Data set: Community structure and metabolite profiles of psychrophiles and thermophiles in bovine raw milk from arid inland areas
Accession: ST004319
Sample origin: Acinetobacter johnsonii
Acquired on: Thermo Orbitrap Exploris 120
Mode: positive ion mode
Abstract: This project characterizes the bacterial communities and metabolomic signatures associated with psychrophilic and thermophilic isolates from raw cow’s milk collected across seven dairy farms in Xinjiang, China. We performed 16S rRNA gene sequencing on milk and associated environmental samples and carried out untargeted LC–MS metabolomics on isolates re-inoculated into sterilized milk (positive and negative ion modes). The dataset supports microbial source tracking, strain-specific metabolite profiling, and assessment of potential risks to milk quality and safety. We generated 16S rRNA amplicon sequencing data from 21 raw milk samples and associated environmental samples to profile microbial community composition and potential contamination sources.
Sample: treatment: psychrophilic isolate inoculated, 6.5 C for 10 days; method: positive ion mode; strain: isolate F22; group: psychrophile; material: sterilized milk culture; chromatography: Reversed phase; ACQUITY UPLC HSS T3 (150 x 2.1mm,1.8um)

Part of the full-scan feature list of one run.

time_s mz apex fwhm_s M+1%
414 327.254 1.4e5 1 -
414 670.636 1.2e5 2 -
414 707.394 1.2e5 4 -
414 274.275 2.1e5 14 -
414 606.428 1.8e5 3 -
414 844.606 1.8e5 3 -
414 172.134 1.6e5 1 -
414 918.724 1.2e5 5 -
414 584.475 1.2e5 2 -
414 163.991 3.1e5 22 -
414 113.017 2.2e5 10 -
414 535.857 2.2e5 9 -
414 601.519 1.8e5 3 -
414 547.342 1.8e5 6 -
414 487.362 1.5e5 2 -
414 355.247 1.5e5 1 -
414 594.684 1.4e5 3 -
414 455.503 1.3e5 2 -
414 299.063 1.3e5 2 -
415 104.107 2.5e5 3 -
415 900.542 2.3e5 22 -
415 614.942 2.1e5 7 -
415 844.015 1.7e5 3 -
415 814.636 1.5e5 2 -
415 415.304 1.5e5 3 -
415 539.131 2.6e5 1 -
415 541.123 2.2e5 18 -
415 355.071 1.9e5 15 -
415 858.627 1.9e5 4 -
415 862.626 1.8e5 2 -
415 207.018 1.8e5 12 -
415 781.765 1.6e5 2 -
415 480.516 1.3e5 5 -
415 596.476 3.8e5 22 -
415 508.583 3.3e5 30 -
415 544.842 2.9e5 14 -
415 492.295 2.8e5 3 -
415 152.995 2.4e5 13 -
415 359.242 1.9e5 13 -
415 334.312 1.6e5 4 -
415 257.268 1.4e5 5 -
415 916.791 1.3e5 7 -
416 830.596 3.1e5 16 -
416 311.128 2.9e5 6 -
416 848.611 2.6e5 3 -
416 761.590 1.6e5 39 -
416 421.734 1.6e5 5 -
416 886.742 1.3e5 4 -
416 407.348 1.2e5 4 -
416 278.249 2.5e5 8 -
416 396.372 1.6e5 7 -
416 367.337 3.2e5 11 -
416 728.470 1.9e5 4 -
416 914.555 1.4e5 5 -
416 706.634 1.3e5 3 -
417 862.033 2.8e5 12 -
417 768.559 1.9e5 3 -
417 861.833 1.9e5 4 -
417 286.275 1.9e5 7 -
417 767.631 1.8e5 6 -
417 186.982 1.5e5 6 -
417 763.380 1.4e5 3 -
417 687.500 1.9e5 21 -
417 594.160 1.9e5 20 -
417 113.017 1.7e5 1 -
417 403.136 1.6e5 4 -
417 865.529 1.6e5 5 -
417 722.509 3.3e5 2 -
417 629.475 2.7e5 21 -
417 537.537 2.1e5 37 -
417 592.929 2.0e5 4 -
417 406.331 2.0e5 14 -
417 553.512 2.0e5 24 -
417 862.627 2.0e5 2 -
417 693.528 1.8e5 24 -
417 972.448 1.6e5 3 -
417 690.161 1.5e5 3 -
417 276.233 1.5e5 2 -
417 683.435 1.4e5 1 -
417 437.379 1.4e5 3 -
418 682.636 2.8e5 24 -
418 864.015 2.4e5 9 -
418 971.209 2.0e5 2 118
418 103.956 1.9e5 21 -
418 138.996 1.7e5 6 -
418 230.141 1.7e5 8 -
418 526.521 1.6e5 14 -
418 457.351 1.4e5 6 -
418 281.248 1.1e5 2 -
418 853.599 1.9e5 5 -
418 864.216 1.9e5 2 -
418 711.523 1.9e5 3 -
418 744.556 1.5e5 7 -
418 906.577 1.5e5 3 -
418 954.546 2.4e5 15 -
418 974.775 2.3e5 5 -
418 397.461 2.0e5 3 -
418 840.409 2.0e5 1 -
418 844.607 2.0e5 4 -
418 777.570 2.0e5 2 -
